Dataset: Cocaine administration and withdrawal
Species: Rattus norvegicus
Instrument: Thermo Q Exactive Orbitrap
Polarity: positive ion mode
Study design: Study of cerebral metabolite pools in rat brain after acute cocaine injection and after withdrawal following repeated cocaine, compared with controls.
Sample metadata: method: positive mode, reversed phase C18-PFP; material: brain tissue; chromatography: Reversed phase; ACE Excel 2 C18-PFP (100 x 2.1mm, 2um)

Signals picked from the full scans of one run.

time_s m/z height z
129 295.2 3.6e4 -
129 519.8 3.5e4 1
129 357.9 1.3e5 -
129 374.5 5.2e4 -
129 306.2 3.6e4 -
129 423.4 5.2e4 1
129 380.4 4.7e4 -
129 259.2 3.5e4 -
129 393.2 3.5e4 -
130 202.0 4.4e4 -
130 280.1 4.3e4 -
131 501.2 6.6e4 1
131 499.2 4.0e4 1
131 614.6 3.3e4 -
131 360.1 3.3e4 -
131 155.2 4.4e4 -
131 260.1 3.5e4 -
131 278.2 3.3e4 -
132 416.0 1.3e5 1
132 253.2 3.5e4 -
132 256.1 1.1e5 -
132 152.2 3.8e4 -
132 599.4 3.3e4 -
133 300.4 7.2e4 -
133 404.3 1.3e5 -
133 192.2 9.8e4 -
133 213.0 7.2e4 -
133 193.2 6.0e4 -
133 436.0 3.9e4 -
133 376.1 3.3e4 -
133 491.4 3.3e4 -
133 195.5 1.1e5 -
133 354.2 6.9e4 -
133 194.2 5.4e4 -
133 191.3 4.3e4 -
133 459.7 3.1e4 -
133 372.1 3.0e4 -
134 824.6 4.0e4 1
134 821.3 4.0e4 -
134 579.3 3.1e4 -
134 281.2 1.1e5 -
134 918.8 4.6e4 -
134 822.1 3.8e4 -
134 321.4 3.6e4 -
134 265.0 3.3e4 -
135 817.0 1.3e5 -
135 819.2 5.9e4 -
135 869.8 4.7e4 1
135 473.6 3.3e4 -
135 348.9 1.4e5 1
135 471.7 1.2e5 -
135 431.0 8.4e4 1
135 318.1 3.8e4 -
135 829.1 3.4e4 -
135 298.1 3.2e4 -
135 475.2 3.2e4 -
136 456.5 9.1e4 -
136 164.1 6.0e4 -
136 147.1 5.7e4 -
136 342.6 3.3e4 -
136 259.3 5.3e4 -
136 359.4 4.3e4 -
136 457.5 7.8e4 1
136 835.5 3.4e4 -
137 494.9 7.8e4 -
137 195.1 7.5e4 -
137 295.1 4.8e4 -
137 162.0 6.1e4 -
138 464.9 5.8e4 -
138 225.1 3.4e4 -
138 337.2 3.1e4 -
138 316.3 1.3e5 1
138 650.7 3.8e4 -
139 764.4 4.7e4 -
139 481.9 9.3e4 -
140 221.2 1.2e5 -
140 292.4 4.0e4 -
141 500.1 3.4e4 -
141 582.2 4.7e4 -
141 364.2 3.9e4 -
141 161.2 3.2e4 -
141 657.1 4.4e4 1
141 139.2 3.8e4 -
142 206.1 5.5e4 -
142 281.3 5.1e4 -
142 282.2 3.1e4 -
142 274.0 6.5e4 1
142 460.2 5.7e4 1
143 306.2 8.3e4 -
143 159.2 5.1e4 -
143 510.7 5.0e4 -
143 176.1 5.0e4 -
143 295.1 4.6e4 -
143 488.1 3.4e4 1
143 925.2 3.4e4 1
143 296.1 3.0e4 -
143 137.2 4.4e4 -
143 469.1 3.9e4 -
143 172.1 3.6e4 -
144 199.1 9.5e4 -
144 216.1 5.9e4 -
144 213.8 3.2e4 -
144 975.7 3.2e4 1
144 440.8 6.2e4 1
144 675.4 3.6e4 1
144 397.7 3.3e4 -
145 144.3 5.4e4 -
145 610.4 5.0e4 -
145 654.1 3.2e4 -
145 146.2 1.1e5 -
146 267.1 7.4e4 -
146 686.3 4.2e4 -
146 395.4 8.0e4 -
146 454.8 4.7e4 -
146 605.8 3.5e4 -
147 526.9 9.1e4 -
147 523.1 4.7e4 -
147 697.2 4.1e4 -
147 181.1 1.0e5 -
147 95.9 9.6e4 -
147 610.8 4.4e4 -
147 97.9 3.2e4 -
148 413.1 1.1e5 1
148 254.1 3.6e4 -
148 105.1 3.2e4 -
148 206.1 9.9e4 -
148 237.2 7.5e4 1
148 813.8 6.4e4 -
148 283.2 6.0e4 -
148 87.2 5.6e4 -
148 305.3 3.7e4 -
148 236.5 3.2e4 -
148 240.9 1.1e5 -
148 207.2 8.5e4 -
148 657.2 3.6e4 -
149 794.2 1.0e5 1
149 314.1 8.6e4 1
149 813.1 7.2e4 -
149 595.7 6.3e4 -
149 651.1 4.5e4 -
149 545.3 4.0e4 -
149 436.5 3.9e4 -
149 670.2 3.1e4 1
149 582.3 3.3e4 -
150 361.2 6.7e4 1
150 426.0 3.6e4 -
150 576.8 3.1e4 -
150 571.3 8.8e4 -
150 495.0 6.5e4 -
150 457.3 5.0e4 -
150 95.4 5.0e4 -
150 437.5 3.1e4 -
150 438.2 6.1e4 -
150 649.7 5.8e4 -
150 218.1 5.2e4 -
151 117.2 3.9e4 -
151 307.2 3.7e4 -
151 488.5 6.8e4 -
151 366.7 5.2e4 -
152 398.2 3.5e4 -
152 95.8 1.1e5 -
152 469.5 3.9e4 -
152 348.2 5.9e4 -
153 228.2 5.3e4 -
153 295.2 4.8e4 -
153 179.2 4.8e4 -
153 778.0 4.3e4 -
153 486.1 3.6e4 -
153 402.5 1.3e5 -
153 797.1 5.4e4 1
153 414.1 4.7e4 -
153 797.6 3.9e4 -
153 330.2 3.5e4 -
153 855.9 3.3e4 -
153 983.7 3.3e4 -
154 736.5 1.3e5 -
154 300.0 7.5e4 -
154 648.1 4.9e4 -
154 655.1 4.3e4 -
154 433.1 3.4e4 -
154 436.8 3.3e4 -
154 442.5 1.3e5 1
154 364.4 9.1e4 -
154 365.4 8.4e4 1
154 339.0 8.2e4 -
154 363.3 7.7e4 -
154 557.6 6.8e4 1
154 448.0 6.1e4 -
154 192.2 5.0e4 -
154 475.1 4.9e4 -
154 445.7 4.7e4 -
154 507.3 4.1e4 -
154 229.1 4.0e4 -
154 448.8 3.8e4 -
154 355.2 3.7e4 -
154 286.1 3.5e4 -
154 382.3 3.5e4 -
154 151.2 1.4e5 -
154 777.5 6.8e4 -
154 545.1 5.5e4 -
